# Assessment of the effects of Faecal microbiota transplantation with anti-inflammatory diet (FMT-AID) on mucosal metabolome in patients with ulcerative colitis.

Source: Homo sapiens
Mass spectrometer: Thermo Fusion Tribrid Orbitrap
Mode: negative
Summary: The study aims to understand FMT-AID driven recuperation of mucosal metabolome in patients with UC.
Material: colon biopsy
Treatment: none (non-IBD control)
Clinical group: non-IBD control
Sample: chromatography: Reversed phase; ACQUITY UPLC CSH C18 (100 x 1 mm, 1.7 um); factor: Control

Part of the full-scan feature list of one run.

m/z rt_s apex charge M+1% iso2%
152.0352 521 5.1e4 - - -
294.9539 521 2.3e4 - - -
452.9230 521 2.2e4 - - -
257.0491 521 2.0e4 - - -
189.1132 521 2.0e4 - - -
241.1083 521 1.9e4 - - -
232.9148 521 1.8e4 - - -
387.0076 521 1.4e4 - - -
246.5769 521 1.1e4 - - -
273.1346 521 9.9e3 - - -
239.0927 521 9.8e3 - - -
240.0751 521 8.8e3 - - -
388.8740 521 7.9e3 - - -
240.9288 521 7.9e3 - - -
181.0142 521 6.0e3 - - -
241.0120 521 5.8e3 - - -
140.9859 523 6.7e4 - - -
372.9016 523 3.6e4 - - -
258.9160 523 3.1e4 - - -
91.0132 523 3.0e4 - - -
198.9316 523 2.7e4 - - -
178.0509 523 2.6e4 - - -
238.9318 523 1.9e4 - - -
394.8910 523 1.6e4 - - -
224.0620 523 1.5e4 - - -
320.8865 523 1.5e4 - - -
407.2078 523 1.2e4 - - -
100.9258 523 1.2e4 - - -
167.0713 523 9.8e3 - - -
241.0390 523 9.8e3 - - -
181.0870 523 8.7e3 - - -
254.0726 523 7.0e3 - - -
132.8677 523 6.3e3 - - -
333.1354 523 6.2e3 - - -
99.9256 525 7.3e4 - - -
345.1557 525 5.0e4 1 16 -
258.1712 525 3.6e4 - - -
91.0010 525 2.9e4 - - -
148.9187 525 2.2e4 - - -
231.0275 525 1.5e4 - - -
300.9024 525 1.5e4 - - -
223.0284 525 1.3e4 - - -
315.1274 525 1.3e4 - - -
398.8869 525 8.5e3 - - -
362.9410 525 7.9e3 - - -
327.9213 525 7.0e3 - - -
109.0293 525 6.9e3 - - -
113.9261 526 5.6e4 - - -
262.9119 526 1.6e4 - - -
187.0400 526 1.5e4 - - -
160.9766 526 1.3e4 - - -
169.0142 526 1.3e4 - - -
207.0662 526 9.8e3 - - -
266.5379 526 9.6e3 - - -
266.9193 526 9.1e3 - - -
100.9220 526 8.2e3 - - -
115.9065 526 8.1e3 - - -
89.0148 526 6.5e3 - - -
422.1823 528 4.6e4 - - -
491.1382 528 4.0e4 - - -
328.9039 528 3.3e4 - - -
253.1447 528 2.6e4 - - -
91.0551 528 1.5e4 - - -
253.9189 528 1.5e4 - - -
187.0070 528 1.3e4 - - -
195.0299 528 8.9e3 - - -
229.9373 528 7.2e3 - - -
362.8751 528 6.4e3 - - -
166.0226 528 6.4e3 - - -
223.0953 530 6.8e4 - - -
387.2390 530 3.0e4 - - -
322.8869 530 1.8e4 - - -
248.0725 530 1.3e4 - - -
112.9880 530 1.1e4 - - -
260.9164 532 3.9e4 - - -
232.9928 532 2.9e4 - - -
265.1083 532 2.5e4 - - -
326.9035 532 2.3e4 - - -
114.9897 532 1.5e4 - - -
257.1661 532 1.1e4 - - -
271.1090 532 1.1e4 - - -
259.1553 532 1.0e4 - - -
259.0102 532 7.8e3 - - -
367.1587 532 7.5e3 - - -
130.9835 532 6.7e3 - - -
156.9964 532 6.5e3 - - -
379.9220 532 5.9e3 - - -
98.9390 533 5.3e4 - - -
194.9243 533 4.6e4 - - -
102.9318 533 3.6e4 - - -
117.9189 533 3.2e4 - - -
379.1563 533 2.2e4 - - -
396.8912 533 2.0e4 - - -
306.9193 533 1.6e4 - - -
330.8994 533 1.5e4 - - -
299.9193 533 1.5e4 - - -
84.9905 533 1.2e4 - - -
148.9389 533 1.1e4 - - -
285.1346 533 7.8e3 - - -
421.1871 535 4.0e4 - - -
185.1183 535 2.3e4 - - -
287.6119 535 1.3e4 - - -
68.9955 535 1.1e4 - - -
112.9831 535 1.1e4 - - -
343.2128 535 9.4e3 - - -
208.9216 535 9.3e3 - - -
100.9446 535 8.3e3 - - -
130.9607 535 7.8e3 - - -
298.9845 535 7.6e3 - - -
409.2237 535 7.3e3 - - -
115.9344 535 7.1e3 - - -
223.0977 537 7.6e4 - - -
239.1290 537 3.0e4 - - -
385.1870 537 2.4e4 - - -
302.1975 537 1.5e4 - - -
183.0299 537 1.1e4 - - -
207.9676 537 9.9e3 - - -
134.9217 537 7.1e3 - - -
237.0770 537 7.0e3 - - -
91.0052 539 4.3e4 - - -
240.0515 539 3.5e4 - - -
283.1041 539 2.8e4 - - -
237.0985 539 2.4e4 - - -
257.1396 539 1.7e4 - - -
407.2074 539 1.4e4 - - -
232.9319 539 1.2e4 - - -
116.9310 539 8.7e3 - - -
233.0013 539 8.6e3 - - -
130.9469 539 8.6e3 - - -
203.0866 539 7.1e3 - - -
115.9235 539 6.6e3 - - -
183.1026 541 6.2e4 - - -
128.9496 541 5.4e4 - - -
166.0509 541 3.5e4 - - -
91.0013 541 3.5e4 - - -
154.9904 541 3.4e4 - - -
287.1502 541 3.0e4 - - -
213.1133 541 3.0e4 - - -
156.9875 541 1.7e4 - - -
316.2131 541 1.6e4 - - -
393.1721 541 1.5e4 - - -
231.1603 541 1.5e4 - - -
227.0905 541 1.4e4 - - -
159.9468 541 1.4e4 - - -
237.1127 541 1.3e4 - - -
309.1743 541 1.2e4 - - -
172.9579 541 1.2e4 - - -
132.9483 541 1.2e4 - - -
333.1353 541 1.1e4 - - -
125.0355 541 9.7e3 - - -
469.2267 541 8.3e3 - - -
480.3099 541 7.9e3 - - -
253.1083 542 6.9e4 - - -
146.9232 542 5.8e4 - - -
500.2785 542 5.8e4 1 26 -
462.2993 542 5.4e4 - - -
272.1870 542 4.6e4 - - -
395.1826 542 4.6e4 - - -
353.1608 542 3.8e4 - - -
207.0122 542 3.5e4 - - -
118.9267 542 3.2e4 - - -
209.0820 542 3.0e4 - - -
195.0663 542 1.9e4 - - -
143.0712 542 1.9e4 - - -
102.9333 542 1.8e4 - - -
365.1405 542 1.0e4 - - -
353.1997 542 8.9e3 - - -
552.3674 542 8.7e3 - - -
196.9218 542 8.2e3 - - -
209.1184 542 7.5e3 - - -
483.2350 544 3.1e4 - - -
229.0541 544 2.7e4 - - -
283.1553 544 2.2e4 - - -
293.1798 544 1.9e4 - - -
464.3148 544 1.6e4 - - -
525.3031 544 1.5e4 - - -
299.0311 544 1.3e4 - - -
238.0776 544 1.1e4 - - -
233.0820 544 1.0e4 - - -
285.1709 544 9.0e3 - - -
415.2257 544 8.5e3 - - -
277.1447 544 7.9e3 - - -
502.2941 544 7.8e3 - - -
343.1764 544 7.6e3 - - -
155.0349 544 7.0e3 - - -
169.0505 544 6.4e3 - - -
496.2684 544 6.1e3 - - -
85.0293 544 6.0e3 - - -
385.2234 546 8.7e4 - - -
213.0153 546 2.0e4 - - -
221.1184 546 1.5e4 - - -
197.0203 546 1.4e4 - - -
281.1760 546 1.4e4 - - -
524.2788 546 1.2e4 - - -
215.0514 546 1.0e4 - - -
281.0883 546 8.6e3 - - -
572.2926 546 7.9e3 - - -
210.0772 546 7.7e3 - - -
169.0869 548 8.6e4 - - -
325.1660 548 6.0e4 - - -
129.9362 548 4.5e4 - - -
91.0131 548 4.2e4 - - -
235.0977 548 3.1e4 - - -
203.1289 548 3.1e4 - - -
223.1341 548 2.1e4 - - -
267.0876 548 1.5e4 - - -
271.1553 548 1.5e4 - - -
135.0309 548 1.2e4 - - -
273.1710 548 1.2e4 - - -
101.9413 548 1.0e4 - - -
313.2022 548 9.6e3 - - -
299.1865 548 8.1e3 - - -
163.8974 548 7.1e3 - - -
174.9263 548 6.7e3 - - -
115.9569 548 6.4e3 - - -
211.0612 548 5.9e3 - - -
173.9261 549 5.7e4 - - -
289.0696 549 2.5e4 - - -
625.2620 549 2.1e4 - - -
255.0728 549 1.9e4 - - -
154.0144 549 8.7e3 - - -
104.9288 549 8.2e3 - - -
132.8677 549 7.1e3 - - -
393.1668 551 4.2e4 - - -
204.9566 551 3.9e4 - - -
244.9716 551 3.9e4 - - -
241.1447 551 3.9e4 - - -
291.1603 551 3.3e4 - - -
383.2079 551 3.0e4 - - -
237.1136 551 2.5e4 - - -
218.9723 551 2.3e4 - - -
162.9823 551 1.2e4 - - -
415.2329 551 9.0e3 - - -
257.1760 551 8.9e3 - - -
194.0459 551 8.3e3 - - -
237.0745 551 8.2e3 - - -
249.0770 551 6.8e3 - - -
158.9784 553 7.4e4 - - -
225.1497 553 4.5e4 - - -
199.1340 553 1.6e4 - - -
197.0432 553 1.1e4 - - -
128.9748 553 1.0e4 - - -
136.0402 553 8.9e3 - - -
172.0614 553 5.4e3 - - -
310.1638 555 8.4e4 - - -
249.1134 555 6.8e4 1 13 -
294.1712 555 3.1e4 - - -
289.1059 555 2.5e4 - - -
257.9191 555 1.2e4 - - -
315.1353 555 1.1e4 - - -
297.1346 555 8.9e3 - - -
201.1497 555 6.3e3 - - -
91.0990 555 5.5e3 - - -
251.1290 557 8.1e4 1 13 -
146.9385 557 6.4e4 - - -
319.1164 557 3.3e4 - - -
431.2289 557 2.3e4 - - -
417.1897 557 2.3e4 - - -
102.9486 557 1.6e4 - - -
145.9416 557 1.1e4 - - -
201.0557 557 7.9e3 - - -
160.0695 557 5.9e3 - - -
226.9661 558 6.3e4 - - -
272.1869 558 3.3e4 - - -
189.9315 558 3.0e4 - - -
411.2390 558 2.5e4 - - -
437.2160 558 1.7e4 - - -
288.9367 558 1.5e4 - - -
126.9791 558 1.4e4 - - -
180.8996 558 1.3e4 - - -
166.9941 558 1.1e4 - - -
228.9636 558 1.1e4 - - -
175.0783 558 9.0e3 - - -
188.9331 558 8.8e3 - - -
248.0777 558 8.5e3 - - -
223.0460 558 8.2e3 - - -
136.9097 558 8.0e3 - - -
141.0192 558 8.0e3 - - -
89.0258 558 7.4e3 - - -
182.9886 558 6.2e3 - - -
321.1321 560 8.6e4 - - -
130.0872 560 3.4e4 - - -
209.1547 560 2.7e4 - - -
116.0715 560 1.7e4 - - -
159.9792 560 1.2e4 - - -
182.0751 560 1.2e4 - - -
164.0716 560 7.4e3 - - -
200.0565 560 5.3e3 - - -
177.0920 562 4.9e4 - - -
241.1057 562 3.8e4 - - -
409.2233 562 3.1e4 - - -
451.2455 562 2.3e4 - - -
397.2208 562 2.1e4 - - -
405.2051 562 1.9e4 - - -
177.0404 562 1.8e4 - - -
375.2755 562 1.2e4 - - -
255.2331 562 1.0e4 - - -
382.2003 562 9.8e3 - - -
179.1077 562 9.4e3 - - -
301.1659 562 8.6e3 - - -
154.0509 562 8.5e3 - - -
283.2645 562 8.4e3 - - -
114.0559 562 6.9e3 - - -
91.0077 562 6.3e3 - - -
333.2072 564 5.7e4 - - -
646.1889 564 4.6e4 - - -
209.0820 564 3.4e4 - - -
377.1584 564 3.2e4 - - -
473.2394 564 2.9e4 - - -
146.9658 564 2.2e4 - - -
327.2178 564 2.1e4 - - -
315.1967 564 1.8e4 - - -
297.0474 564 1.7e4 - - -
393.2283 564 1.2e4 - - -
135.0311 564 9.8e3 - - -
180.0666 564 9.4e3 - - -
205.0355 564 7.6e3 - - -
345.2285 564 7.4e3 - - -
207.0663 564 7.0e3 - - -
513.2456 565 8.3e4 - - -
247.1705 565 3.9e4 - - -
383.2078 565 3.8e4 - - -
421.2214 565 2.3e4 - - -
195.1027 565 1.4e4 - - -
467.2394 565 1.3e4 - - -
449.2298 565 1.1e4 - - -
159.0298 565 8.8e3 - - -
225.0170 565 8.8e3 - - -
412.9668 565 6.2e3 - - -
430.2082 567 6.7e4 - - -
173.5385 567 5.4e4 - - -
403.1895 567 3.9e4 - - -
229.0452 567 3.3e4 - - -
267.1604 567 3.0e4 - - -
267.0439 567 2.7e4 - - -
223.1340 567 2.6e4 - - -
499.1644 567 2.6e4 - - -
420.1883 567 2.3e4 - - -
233.1184 567 1.5e4 - - -
504.3087 567 1.2e4 - - -
341.1607 567 9.2e3 - - -
191.1077 569 6.5e4 - - -
383.2440 569 4.8e4 1 26 -
280.0619 569 1.6e4 - - -
105.3130 569 1.6e4 - - -
239.0598 569 1.5e4 - - -
462.2605 569 1.4e4 - - -
450.2613 569 1.1e4 - - -
207.1391 571 8.2e4 - - -
700.4371 571 5.2e4 1 38 -
105.0623 571 3.6e4 - - -
256.1920 571 2.3e4 - - -
252.0879 571 2.0e4 - - -
374.2592 571 2.0e4 - - -
472.2120 571 1.8e4 - - -
105.0634 571 1.6e4 - - -
421.1977 571 1.6e4 - - -
384.9357 571 1.1e4 - - -
492.1809 572 6.7e4 1 30 -
686.4213 572 5.8e4 1 45 -
785.4750 572 5.3e4 1 51 30
420.2747 572 5.2e4 - - -
311.1860 572 5.1e4 - - -
315.1815 572 3.4e4 - - -
420.2787 572 3.3e4 - - -
672.4055 572 2.1e4 1 43 -
714.4530 572 1.6e4 - - -
266.0362 572 1.6e4 - - -
943.6168 572 1.5e4 - - -
211.1340 572 1.5e4 - - -
215.1653 572 1.2e4 - - -
478.2554 572 1.1e4 - - -
684.4237 574 5.4e4 - - -
640.4006 574 3.0e4 - - -
231.0517 574 2.0e4 - - -
331.1917 574 1.3e4 - - -
281.1760 574 9.5e3 - - -
210.0772 576 7.6e4 - - -
329.1526 576 7.4e4 - - -
377.1583 576 6.5e4 - - -
220.1468 576 4.9e4 - - -
195.1390 576 3.6e4 - - -
355.1764 576 3.5e4 - - -
209.1547 576 3.4e4 - - -
255.0796 576 3.2e4 - - -
356.1716 576 2.9e4 - - -
429.1508 576 2.6e4 - - -
217.1446 576 2.5e4 - - -
337.1659 576 2.3e4 - - -
393.1015 576 2.1e4 - - -
378.1535 576 1.7e4 - - -
164.9272 576 1.5e4 - - -
397.2596 576 1.4e4 - - -
287.1865 576 1.1e4 - - -
486.2283 576 1.1e4 - - -
299.9191 576 8.3e3 - - -
636.3497 578 7.4e4 1 31 -
221.9469 578 5.9e4 - - -
280.0828 578 4.6e4 - - -
339.1816 578 4.4e4 - - -
